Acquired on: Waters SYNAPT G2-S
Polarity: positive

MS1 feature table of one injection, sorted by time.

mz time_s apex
137.107 751 2.9e2
261.112 751 2.1e2
187.095 754 2.7e2
315.180 754 2.2e2
220.143 754 2.0e2
293.283 754 2.0e2
166.085 754 1.9e2
125.094 754 1.8e2
381.109 754 1.7e2
285.074 754 1.7e2
270.978 754 1.4e2
133.077 754 1.2e2
315.133 758 3.3e2
331.205 758 2.0e2
239.089 758 1.4e2
304.299 758 1.2e2
245.104 761 5.5e2
236.169 761 2.5e2
130.066 761 1.8e2
285.203 761 1.5e2
156.041 761 1.2e2
718.840 761 1.1e2
123.091 765 4.6e2
251.162 765 1.7e2
255.120 765 1.5e2
429.315 765 1.3e2
430.384 765 8.7e1
150.102 769 2.1e2
313.237 769 1.9e2
177.091 769 1.7e2
265.179 769 1.3e2
154.099 769 1.2e2
305.155 769 1.1e2
307.150 771 7.4e2
315.176 771 2.5e2
313.091 771 2.0e2
314.080 771 1.8e2
148.111 771 1.6e2
169.085 771 1.3e2
238.224 776 3.3e2
273.148 776 3.0e2
210.194 779 2.5e2
112.895 779 2.2e2
335.127 779 2.2e2
125.091 779 2.0e2
209.190 784 8.7e2
301.076 784 4.1e2
235.130 784 3.5e2
165.113 784 2.8e2
162.101 784 2.5e2
265.251 784 2.2e2
300.164 784 2.0e2
333.095 784 1.7e2
285.129 784 1.2e2
245.100 786 3.3e2
111.092 786 3.1e2
225.042 786 2.4e2
150.130 786 2.1e2
171.097 786 1.7e2
102.127 789 9.4e2
179.064 789 4.2e2
684.205 789 1.9e2
139.915 789 1.7e2
106.950 794 7.3e2
174.938 794 7.3e2
368.870 794 4.9e2
213.111 794 4.6e2
232.896 794 4.5e2
216.922 794 4.2e2
248.870 794 4.1e2
352.895 794 4.0e2
420.881 794 3.8e2
271.164 794 3.2e2
274.874 794 2.6e2
347.182 794 2.5e2
141.091 794 2.2e2
105.954 798 8.6e2
146.980 798 7.4e2
194.117 798 6.7e2
158.097 798 4.5e2
237.110 798 3.1e2
201.073 798 2.8e2
189.114 798 2.7e2
123.043 798 1.8e2
248.132 798 1.5e2
118.065 802 2.8e2
110.071 802 2.5e2
247.165 802 2.3e2
174.091 806 2.3e2
171.101 806 1.9e2
197.916 810 8.8e2
156.890 810 8.1e2
213.889 810 6.1e2
121.957 810 5.9e2
241.884 810 5.4e2
150.936 810 4.7e2
172.955 810 4.4e2
161.095 810 2.7e2
291.156 810 2.2e2
123.955 810 2.2e2
114.960 814 6.7e2
159.019 814 2.6e2
168.959 814 2.4e2
136.960 814 1.5e2
154.990 817 4.7e2
244.917 817 3.6e2
114.956 817 3.5e2
258.887 817 3.3e2
230.890 822 9.1e2
115.979 822 4.7e2
104.959 822 3.4e2
115.975 822 2.3e2
155.985 822 2.2e2
202.895 822 1.9e2
186.958 822 1.4e2
160.963 825 9.8e2
135.992 825 9.6e2
138.960 825 9.5e2
155.961 825 7.0e2
127.974 825 5.9e2
112.979 825 5.5e2
138.972 825 3.6e2
160.955 825 2.6e2
280.096 825 2.2e2
130.008 825 1.7e2
139.964 830 4.6e2
136.463 830 4.1e2
191.930 830 4.1e2
185.893 830 3.9e2
168.919 830 2.9e2
140.971 830 2.7e2
169.931 830 2.4e2
325.868 830 2.0e2
201.887 834 9.2e2
392.813 834 8.3e2
411.755 834 6.9e2
219.898 834 6.8e2
127.979 834 6.3e2
303.883 834 5.6e2
149.907 834 5.4e2
172.862 834 4.1e2
196.410 834 4.1e2
217.859 834 3.6e2
261.919 834 3.6e2
194.944 834 3.2e2
170.982 834 2.8e2
131.975 834 2.6e2
115.939 834 2.5e2
375.856 834 2.3e2
210.409 834 2.2e2
293.857 834 2.2e2
260.896 834 1.9e2
205.961 834 1.9e2
231.959 834 1.3e2
287.915 838 8.7e2
275.888 838 7.7e2
218.867 838 6.4e2
234.862 838 5.5e2
183.959 838 5.3e2
227.950 838 4.8e2
192.929 838 4.6e2
156.994 838 4.4e2
277.887 838 4.3e2
211.927 838 3.4e2
233.878 838 3.3e2
453.784 838 3.1e2
227.886 838 3.1e2
216.934 838 2.8e2
114.935 838 2.7e2
308.865 838 2.5e2
410.817 838 2.1e2
293.891 838 2.1e2
119.089 838 2.1e2
219.988 838 1.8e2
267.900 838 1.6e2
100.932 842 4.2e2
179.937 842 4.0e2
128.951 842 3.4e2
233.914 842 3.3e2
189.944 842 3.2e2
339.896 842 3.1e2
408.851 842 2.5e2
193.930 842 2.4e2
110.961 842 2.3e2
348.885 842 1.9e2
308.870 842 1.8e2
220.112 842 1.8e2
187.405 842 1.7e2
385.836 845 4.6e2
193.934 845 3.3e2
156.992 845 3.1e2
260.861 845 2.3e2
176.935 845 2.2e2
339.831 845 1.9e2
185.928 850 2.2e2
245.111 853 2.1e2
288.924 853 2.0e2
404.840 853 1.8e2
194.938 853 1.5e2
371.869 853 1.3e2
